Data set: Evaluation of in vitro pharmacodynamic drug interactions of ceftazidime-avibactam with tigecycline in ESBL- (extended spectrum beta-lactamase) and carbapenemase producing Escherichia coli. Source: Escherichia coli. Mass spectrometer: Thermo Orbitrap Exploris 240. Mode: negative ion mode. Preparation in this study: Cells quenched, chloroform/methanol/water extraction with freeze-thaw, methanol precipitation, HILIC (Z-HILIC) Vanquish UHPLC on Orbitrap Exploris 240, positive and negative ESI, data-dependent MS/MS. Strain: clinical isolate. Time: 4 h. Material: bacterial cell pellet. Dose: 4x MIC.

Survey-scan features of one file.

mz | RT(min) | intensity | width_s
116.0719 | 6.85 | 1.8e6 | 4
154.0578 | 6.85 | 3.5e5 | 30
179.0384 | 6.85 | 1.1e5 | 15
215.1291 | 6.86 | 8.7e4 | 4
61.0182 | 6.87 | 2.1e6 | 14
141.0171 | 6.87 | 1.6e6 | 6
256.9526 | 6.88 | 1.2e5 | 9
219.0657 | 6.88 | 1.1e5 | 11
198.0750 | 6.91 | 9.7e4 | 9
136.8633 | 6.92 | 5.9e5 | 4
120.0853 | 6.92 | 3.0e5 | 6
203.0918 | 6.92 | 2.5e5 | 11
356.1722 | 6.92 | 1.4e5 | 12
254.9556 | 6.92 | 1.1e5 | 12
165.0196 | 6.94 | 1.6e6 | 4
135.8950 | 6.94 | 8.6e4 | 11
134.8948 | 6.95 | 7.1e5 | 9
73.0296 | 6.95 | 6.7e5 | 7
136.8919 | 6.95 | 2.3e5 | 10
116.9287 | 6.95 | 1.1e5 | 15
132.8680 | 6.97 | 2.3e6 | 14
194.9061 | 6.97 | 1.3e5 | 14
171.8310 | 6.97 | 1.0e5 | 6
167.8369 | 6.98 | 5.3e5 | 4
169.8340 | 6.98 | 4.5e5 | 4
179.0383 | 6.98 | 1.4e5 | 6
165.8376 | 6.98 | 9.3e4 | 5
171.8320 | 6.99 | 1.7e5 | 4
208.9348 | 6.99 | 1.5e5 | 12
163.8406 | 7.00 | 7.9e4 | 6
136.8634 | 7.01 | 5.8e5 | 5
158.9393 | 7.01 | 8.2e4 | 55
156.9911 | 7.03 | 7.1e5 | 19
179.0383 | 7.03 | 1.3e5 | 7
141.0171 | 7.04 | 2.0e6 | 9
116.0720 | 7.05 | 7.1e5 | 4
61.0182 | 7.07 | 2.0e6 | 6
146.9662 | 7.08 | 7.3e5 | 6
171.8345 | 7.08 | 7.1e5 | 19
173.8314 | 7.08 | 6.9e5 | 19
116.0719 | 7.08 | 6.2e5 | 7
142.9754 | 7.08 | 9.4e4 | 70
170.8289 | 7.08 | 9.2e4 | 14
187.0101 | 7.09 | 1.6e5 | 30
202.9876 | 7.10 | 1.1e5 | 14
156.9911 | 7.12 | 6.7e5 | 6
127.0015 | 7.12 | 2.8e5 | 109
197.8524 | 7.13 | 2.2e6 | 13
195.8554 | 7.13 | 1.8e6 | 10
136.8634 | 7.13 | 5.9e5 | 6
114.0562 | 7.13 | 3.4e5 | 2
141.0171 | 7.14 | 2.1e6 | 5
61.0182 | 7.14 | 2.0e6 | 4
119.0730 | 7.16 | 1.6e6 | 3
114.0562 | 7.16 | 1.4e6 | 3
136.8633 | 7.17 | 6.3e5 | 3
89.0245 | 7.19 | 6.4e5 | 6
196.0593 | 7.20 | 1.2e5 | 8
356.1721 | 7.20 | 8.8e4 | 12
217.0501 | 7.20 | 8.3e4 | 9
261.0847 | 7.20 | 7.9e4 | 9
277.1195 | 7.20 | 7.8e4 | 7
254.9369 | 7.21 | 1.2e6 | 7
146.9662 | 7.21 | 1.0e6 | 9
249.9201 | 7.21 | 9.1e5 | 8
252.9399 | 7.21 | 9.1e5 | 8
247.9231 | 7.21 | 7.6e5 | 9
136.8634 | 7.21 | 7.2e5 | 7
112.9858 | 7.21 | 1.9e5 | 52
179.0383 | 7.21 | 1.5e5 | 9
156.9911 | 7.22 | 8.9e5 | 7
123.9022 | 7.22 | 6.2e5 | 7
253.9160 | 7.22 | 1.8e5 | 9
231.9787 | 7.22 | 1.6e5 | 29
201.0761 | 7.22 | 1.2e5 | 9
127.8975 | 7.22 | 1.1e5 | 79
89.0245 | 7.24 | 6.5e5 | 5
256.9345 | 7.24 | 4.2e5 | 7
256.0680 | 7.24 | 7.5e4 | 8
194.8779 | 7.25 | 1.3e5 | 17
197.8524 | 7.26 | 1.6e6 | 2
242.9666 | 7.26 | 5.1e5 | 29
118.0696 | 7.26 | 1.1e5 | 8
192.8809 | 7.27 | 1.2e5 | 18
146.9662 | 7.28 | 8.6e5 | 4
156.9911 | 7.30 | 9.8e5 | 3
202.0292 | 7.30 | 1.3e5 | 33
155.8744 | 7.30 | 1.0e5 | 69
240.9698 | 7.33 | 9.8e5 | 26
244.9655 | 7.33 | 3.7e5 | 27
180.9238 | 7.33 | 3.2e5 | 51
61.0182 | 7.34 | 2.1e6 | 7
217.0032 | 7.34 | 1.3e6 | 31
163.9085 | 7.34 | 7.9e4 | 7
201.0257 | 7.35 | 2.2e6 | 32
156.9911 | 7.35 | 1.1e6 | 12
236.9715 | 7.35 | 2.0e5 | 29
142.0205 | 7.35 | 1.6e5 | 27
283.0287 | 7.35 | 1.2e5 | 19
158.9892 | 7.35 | 9.2e4 | 29
266.0786 | 7.35 | 7.6e4 | 17
173.8314 | 7.36 | 6.6e5 | 4
235.9738 | 7.36 | 4.0e5 | 31
195.8554 | 7.37 | 2.3e6 | 14
234.9760 | 7.37 | 4.8e5 | 30
123.9022 | 7.38 | 6.2e5 | 18
201.8484 | 7.38 | 4.4e5 | 13
203.8452 | 7.38 | 8.9e4 | 12
136.8633 | 7.39 | 7.6e5 | 5
125.9005 | 7.39 | 2.9e5 | 25
125.8993 | 7.39 | 1.9e5 | 27
182.9218 | 7.39 | 1.4e5 | 32
114.0562 | 7.40 | 5.4e5 | 10
119.0730 | 7.41 | 6.1e5 | 10
167.8369 | 7.41 | 9.2e4 | 6
61.0182 | 7.43 | 2.1e6 | 2
136.8634 | 7.43 | 7.4e5 | 2
121.0887 | 7.43 | 3.4e5 | 14
232.9756 | 7.43 | 1.4e5 | 26
195.8106 | 7.45 | 4.2e5 | 2
190.8594 | 7.45 | 8.1e4 | 4
89.0245 | 7.46 | 6.8e5 | 21
169.8339 | 7.46 | 3.3e5 | 4
187.8612 | 7.46 | 2.9e5 | 4
189.8583 | 7.46 | 1.8e5 | 5
61.0182 | 7.47 | 2.2e6 | 11
255.8223 | 7.47 | 2.0e6 | 3
257.8194 | 7.47 | 1.9e6 | 3
261.8925 | 7.47 | 6.2e5 | 3
259.8163 | 7.47 | 5.9e5 | 6
365.8959 | 7.47 | 5.3e5 | 2
367.8930 | 7.47 | 5.1e5 | 2
263.8896 | 7.47 | 4.5e5 | 3
297.8693 | 7.47 | 3.4e5 | 3
209.9492 | 7.47 | 3.4e5 | 3
299.8663 | 7.47 | 3.2e5 | 3
369.8900 | 7.47 | 1.6e5 | 3
256.8222 | 7.47 | 1.4e5 | 3
301.8634 | 7.47 | 1.1e5 | 2
258.8191 | 7.47 | 1.0e5 | 4
179.0383 | 7.47 | 9.8e4 | 4
253.8270 | 7.49 | 1.2e5 | 4
203.7993 | 7.49 | 1.0e5 | 4
61.0182 | 7.50 | 2.1e6 | 4
201.8022 | 7.50 | 1.2e6 | 4
198.8086 | 7.50 | 3.0e5 | 4
197.8021 | 7.50 | 9.9e4 | 2
134.8948 | 7.51 | 1.6e6 | 2
153.8688 | 7.51 | 7.6e5 | 6
193.8158 | 7.51 | 6.6e5 | 4
174.8396 | 7.51 | 2.6e5 | 3
138.8603 | 7.51 | 2.1e5 | 12
200.8056 | 7.51 | 1.2e5 | 4
218.9223 | 7.51 | 9.2e4 | 12
156.8660 | 7.51 | 8.9e4 | 5
268.0900 | 7.51 | 8.2e4 | 5
176.8367 | 7.51 | 8.2e4 | 4
136.8634 | 7.52 | 1.2e6 | 11
321.9509 | 7.52 | 6.9e5 | 3
155.8659 | 7.52 | 4.9e5 | 6
319.9540 | 7.52 | 4.7e5 | 3
323.9484 | 7.52 | 2.4e5 | 4
119.9472 | 7.52 | 2.1e5 | 9
157.8629 | 7.52 | 1.3e5 | 3
325.9463 | 7.52 | 1.1e5 | 4
154.8690 | 7.52 | 9.1e4 | 4
271.0644 | 7.52 | 8.5e4 | 3
262.0167 | 7.53 | 2.0e5 | 5
180.0668 | 7.54 | 1.0e6 | 6
314.9580 | 7.54 | 9.6e5 | 4
175.8285 | 7.54 | 7.8e5 | 8
316.9550 | 7.54 | 6.3e5 | 4
319.0081 | 7.54 | 3.8e5 | 4
244.0455 | 7.54 | 3.7e5 | 5
294.1794 | 7.54 | 3.1e5 | 6
411.1372 | 7.54 | 2.0e5 | 4
166.8334 | 7.54 | 1.8e5 | 5
172.8260 | 7.54 | 1.6e5 | 2
172.8615 | 7.54 | 1.5e5 | 6
197.0569 | 7.54 | 1.5e5 | 2
318.9521 | 7.54 | 1.2e5 | 4
203.1039 | 7.54 | 1.1e5 | 3
310.9628 | 7.54 | 9.2e4 | 4
422.9821 | 7.54 | 9.0e4 | 4
395.1634 | 7.54 | 8.9e4 | 4
283.0484 | 7.54 | 7.9e4 | 4
361.0553 | 7.54 | 7.6e4 | 4
134.8948 | 7.55 | 1.8e6 | 2
229.0832 | 7.55 | 1.5e6 | 4
164.8395 | 7.55 | 1.1e6 | 2
260.0195 | 7.55 | 5.6e5 | 5
185.0836 | 7.55 | 5.2e5 | 6
329.1530 | 7.55 | 4.1e5 | 6
328.1689 | 7.55 | 2.4e5 | 4
185.0569 | 7.55 | 2.3e5 | 4
189.8615 | 7.55 | 1.4e5 | 3
317.9783 | 7.55 | 1.4e5 | 6
169.0604 | 7.55 | 1.4e5 | 6
217.0199 | 7.55 | 1.4e5 | 9
321.0051 | 7.55 | 1.4e5 | 5
